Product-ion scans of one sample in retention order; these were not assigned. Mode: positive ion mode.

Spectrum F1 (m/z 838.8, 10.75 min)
{(227.0 9999); (566.9 4401); (702.9 4094); (498.9 3728); (362.9 3174); (430.9 3144); (634.9 3022); (159.0 1565); (567.9 1211); (838.6 920); (703.8 859); (770.8 751); (635.9 736); (155.1 705); (301.2 705); (637.1 705); (265.0 690); (668.8 690); (91.0 675); (162.5 675); (772.9 675); (432.9 660)}

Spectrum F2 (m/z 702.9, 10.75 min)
{(226.9 9999); (430.9 6952); (159.0 6362); (362.9 4008); (498.9 2719); (566.9 2189); (478.2 1227); (91.0 1186); (551.0 920); (228.0 879); (389.2 879); (156.1 839); (499.9 839); (593.8 818); (313.6 757); (271.0 736); (431.9 634); (634.9 613); (702.9 613); (568.9 552); (500.9 532)}

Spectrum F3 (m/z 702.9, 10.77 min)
{(430.9 9999); (227.0 9037); (498.9 5263); (159.0 5087); (362.9 3193); (566.9 2103); (431.9 1477); (294.9 1316); (634.9 1091); (702.9 979); (700.5 947); (95.6 787); (135.8 787); (567.9 787); (533.3 754); (692.8 738); (301.2 706); (160.2 690); (192.4 690); (664.9 690); (216.9 674); (203.2 658)}

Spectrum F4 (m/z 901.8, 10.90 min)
{(227.0 9999); (362.9 4079); (634.9 2856); (430.9 2298); (159.0 2112); (498.9 2008); (770.9 1428); (294.9 1387); (566.9 1284); (898.6 1284); (426.2 1097); (898.1 994); (289.1 952); (442.9 931); (838.3 911); (288.9 828); (431.9 828); (692.8 828); (437.2 807); (472.9 807); (276.9 766); (772.8 766)}

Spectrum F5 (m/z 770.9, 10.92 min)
{(227.0 9999); (430.9 6689); (498.9 4560); (566.9 4038); (362.9 3278); (159.0 2966); (294.9 1937); (431.9 1937); (634.9 1774); (228.0 1476); (216.9 1177); (567.9 1073); (567.0 1058); (702.9 909); (81.0 864); (413.4 715); (433.0 701); (563.0 685); (766.5 685); (367.9 671); (201.0 655); (363.9 641)}

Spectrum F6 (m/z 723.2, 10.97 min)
{(723.1 9999); (721.5 1321); (227.0 1174); (624.9 1011); (160.1 962); (447.9 881); (261.1 815); (182.0 799); (498.9 783); (369.2 734); (159.0 718); (403.2 701); (673.6 685); (723.0 652); (336.9 636); (584.9 636); (636.4 636); (294.9 620); (653.8 620); (420.9 587); (424.8 587); (513.2 587)}

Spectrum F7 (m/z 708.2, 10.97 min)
{(708.2 9999); (227.0 2014); (432.9 930); (705.5 895); (239.0 878); (652.9 844); (706.5 809); (689.5 792); (515.9 774); (172.1 758); (218.7 758); (373.5 758); (575.7 758); (578.9 758); (174.9 740); (435.1 723); (672.4 723); (430.9 706); (431.9 706); (484.3 706); (159.0 671); (243.9 671)}

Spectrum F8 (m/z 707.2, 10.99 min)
{(707.2 9999); (227.0 751); (430.9 660); (159.0 539); (363.9 260); (372.1 226); (635.5 200); (702.7 196); (371.1 192); (705.5 170); (362.9 166); (639.7 166); (672.3 166); (193.4 158); (364.0 158); (433.8 158); (437.2 158); (508.1 158); (635.9 158); (691.3 158); (704.7 158); (244.9 155)}

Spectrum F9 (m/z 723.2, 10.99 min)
{(723.1 9999); (159.0 1166); (336.9 1094); (227.0 1045); (243.9 948); (447.9 875); (710.0 826); (430.9 741); (720.5 680); (721.5 656); (271.0 644); (251.0 608); (667.2 535); (583.9 522); (380.9 486); (388.9 486); (524.8 486); (558.8 486); (720.9 486); (228.0 474); (621.4 474); (420.9 462)}

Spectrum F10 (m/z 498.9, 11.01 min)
{(227.0 9999); (159.0 2138); (362.9 1246); (430.9 720); (294.9 520); (496.8 347); (147.8 289); (363.9 289); (295.9 276); (335.2 276); (451.3 263); (497.3 263); (497.4 263); (64.0 238); (496.3 238); (124.8 231); (453.4 231); (229.7 225); (230.0 225); (251.5 225); (228.0 206)}

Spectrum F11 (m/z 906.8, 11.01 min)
{(227.0 9999); (634.9 2824); (430.9 2671); (362.9 2295); (702.9 1506); (294.9 1404); (498.9 1369); (838.8 1335); (159.0 1318); (770.8 1267); (566.9 942); (813.8 908); (63.7 805); (242.9 788); (371.9 788); (228.0 770); (384.9 736); (363.9 702); (838.9 685); (390.9 668); (635.9 668); (746.3 668)}

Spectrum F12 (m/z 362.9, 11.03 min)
{(227.0 9999); (159.0 4860); (361.1 818); (363.2 622); (362.7 518); (62.6 466); (161.0 466); (221.0 466); (361.2 425); (363.2 404); (59.4 394); (203.3 394); (332.1 363)}

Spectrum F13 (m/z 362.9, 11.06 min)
{(227.0 9999); (159.0 4914); (160.0 1193); (363.2 1012); (228.0 843); (195.1 726); (107.1 635); (226.9 610); (151.1 597); (361.1 584); (199.8 571); (91.0 545); (110.1 506); (69.3 493); (151.0 493); (293.2 493); (361.2 493); (361.2 480); (361.3 480); (363.2 467); (293.1 454)}

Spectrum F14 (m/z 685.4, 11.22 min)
{(685.4 9999); (227.0 692); (362.9 682); (430.9 654); (271.0 531); (440.2 483); (498.9 446); (159.0 427); (438.8 427); (484.0 427); (417.8 417); (490.5 408); (238.2 398); (683.4 388); (270.0 379); (566.9 379); (107.0 341); (269.0 341); (546.8 341); (669.9 341); (266.0 332); (477.7 332)}

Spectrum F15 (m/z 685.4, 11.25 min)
{(685.4 9999); (227.0 1088); (159.0 456); (271.2 440); (319.9 432); (201.0 416); (243.9 408); (344.9 392); (430.9 384); (618.3 384); (190.9 368); (447.9 368); (310.3 360); (505.4 360); (266.0 352); (666.8 352); (634.2 336); (216.9 328); (470.9 328); (430.1 320); (524.9 320); (599.8 320)}

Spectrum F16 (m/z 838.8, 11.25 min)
{(227.0 9999); (159.0 2256); (362.9 2148); (430.9 1900); (702.9 1847); (566.9 1676); (634.9 1256); (770.8 1235); (352.9 795); (242.9 698); (838.8 601); (703.9 548); (304.1 515); (301.2 505); (524.9 494); (552.0 494); (808.0 494); (170.3 483); (226.1 483); (441.3 483); (83.7 473); (500.9 451)}

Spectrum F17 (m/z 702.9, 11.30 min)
{(430.9 9999); (227.0 9408); (498.9 2578); (159.0 2505); (362.9 1990); (566.9 1632); (228.0 1348); (567.9 1021); (702.9 905); (432.9 873); (294.9 821); (431.9 810); (634.9 684); (430.8 579); (571.0 558); (226.8 526); (682.1 526); (499.9 516); (625.9 516); (643.0 474); (322.2 463); (363.9 463)}

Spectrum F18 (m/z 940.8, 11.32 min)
{(227.0 9999); (159.0 2148); (940.8 2129); (498.9 1673); (702.9 1673); (362.9 1445); (430.9 1445); (853.3 1122); (634.9 1103); (250.5 931); (872.8 931); (311.9 893); (336.9 875); (873.4 875); (242.9 856); (277.2 856); (294.9 856); (510.9 856); (651.9 856); (740.0 856); (871.3 856); (570.9 837)}

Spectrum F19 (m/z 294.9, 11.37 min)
{(159.0 9999); (227.0 4650); (295.1 1070); (293.1 974); (155.7 892); (270.9 699); (271.9 590); (79.9 576); (279.2 562); (160.0 535); (251.2 494); (293.2 494); (228.0 425)}

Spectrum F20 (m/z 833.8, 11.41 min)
{(227.0 9999); (702.9 3108); (566.9 3088); (430.9 2505); (216.9 2175); (362.9 2156); (159.0 1572); (634.9 1009); (770.8 990); (808.9 971); (431.8 912); (556.9 854); (228.0 835); (828.8 777); (68.7 757); (130.0 757); (294.9 757); (771.9 757); (270.1 718); (493.3 718); (631.9 718); (762.8 718)}

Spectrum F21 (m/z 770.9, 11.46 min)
{(227.0 9999); (498.9 6342); (566.9 4548); (430.9 4511); (362.9 4253); (634.9 3498); (159.0 2447); (702.9 1471); (500.9 915); (228.0 890); (294.9 890); (229.0 865); (357.3 767); (703.9 754); (216.9 742); (499.9 680); (364.9 630); (222.9 618); (422.9 618); (339.1 593); (638.0 593); (735.3 593)}

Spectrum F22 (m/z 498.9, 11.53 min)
{(227.0 9999); (159.0 1737); (362.9 1356); (294.9 857); (430.9 779); (228.0 364); (496.3 319); (69.6 252); (235.1 241); (257.1 241); (343.2 241); (364.9 241); (496.8 241); (219.9 235); (252.9 235); (66.2 230); (97.7 224); (233.2 224); (270.4 218); (417.0 218); (212.1 207); (237.1 207)}

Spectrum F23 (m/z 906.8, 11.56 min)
{(227.0 9999); (566.9 3706); (362.9 3195); (634.9 2470); (430.9 2422); (702.9 2356); (159.0 1813); (770.9 1186); (635.9 1037); (626.8 1021); (228.0 939); (498.9 923); (774.8 873); (431.9 840); (838.8 824); (457.3 807); (137.6 774); (294.9 742); (363.9 742); (364.9 725); (579.3 725); (573.8 709)}

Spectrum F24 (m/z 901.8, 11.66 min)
{(227.0 9999); (362.9 2531); (159.0 2474); (634.9 2300); (770.9 1994); (498.9 1470); (566.9 1237); (635.9 961); (702.9 873); (294.9 844); (430.9 829); (285.1 655); (692.8 655); (469.3 640); (901.5 640); (59.5 626); (431.9 626); (293.0 611); (463.9 611); (541.4 597); (771.9 582); (902.0 553)}

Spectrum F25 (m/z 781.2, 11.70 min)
{(781.2 9999); (227.0 1221); (371.2 853); (186.1 657); (778.6 611); (159.0 565); (263.2 565); (374.1 541); (634.6 541); (755.1 530); (298.9 495); (634.9 495); (453.1 484); (666.2 484); (363.9 472); (218.9 449); (309.3 449); (352.9 449); (760.8 449); (242.9 438); (359.2 438); (475.0 438)}

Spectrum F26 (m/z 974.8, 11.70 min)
{(227.0 9999); (702.9 2541); (430.9 2507); (362.9 2491); (566.9 2164); (838.8 2147); (294.9 1885); (159.0 1410); (770.8 1328); (634.9 918); (201.0 836); (771.9 836); (841.8 787); (318.9 770); (906.8 770); (163.5 754); (430.5 721); (228.0 705); (839.8 688); (432.9 672); (489.4 672); (912.4 672)}

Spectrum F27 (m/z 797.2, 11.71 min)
{(797.2 9999); (227.0 2167); (81.3 1749); (159.0 1059); (794.5 1059); (430.9 979); (249.9 867); (252.9 851); (690.9 818); (348.3 738); (457.3 722); (527.4 706); (481.8 690); (618.7 690); (666.9 674); (791.8 674); (294.9 658); (498.9 642); (483.0 626); (228.0 610); (243.9 610); (514.9 594)}

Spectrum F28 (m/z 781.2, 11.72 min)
{(781.2 9999); (227.0 782); (430.9 573); (498.9 464); (779.5 417); (362.9 401); (566.9 339); (294.9 318); (658.4 307); (778.6 297); (465.2 287); (447.9 255); (517.9 250); (622.0 250); (564.9 240); (305.1 235); (745.5 235); (746.5 229); (249.1 224); (311.9 219); (587.2 219); (420.9 214)}

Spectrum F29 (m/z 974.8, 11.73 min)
{(227.0 9999); (362.9 4419); (430.9 3896); (702.9 2766); (838.8 1955); (770.9 1500); (294.9 1332); (906.8 1130); (839.8 1045); (634.9 995); (974.8 893); (227.0 860); (431.0 860); (380.9 809); (497.0 793); (566.9 776); (640.9 776); (839.7 776); (228.0 759); (450.2 742); (842.6 742); (944.8 708)}

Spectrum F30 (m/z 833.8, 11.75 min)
{(227.0 9999); (430.9 4316); (702.9 2311); (566.9 1787); (159.0 1500); (634.9 1299); (294.9 1265); (270.2 1113); (362.9 1063); (833.5 843); (408.0 809); (483.1 809); (470.9 742); (697.1 742); (498.9 725); (490.9 708); (224.9 658); (567.9 658); (277.0 641); (833.4 641); (357.0 624); (301.2 607)}

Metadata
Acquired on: maXis
Preparation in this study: Compounds in DMSO at 10 mM, pooled from plate wells, analysed by LC-MS/MS on a maXis qTOF.
Source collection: NIH clinical collection plate
Material: pooled drug library compounds in DMSO
Extract: DMSO
Run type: standard
Dataset: FDA(Selleckchemicals) NIHcollectionIandII
Accession: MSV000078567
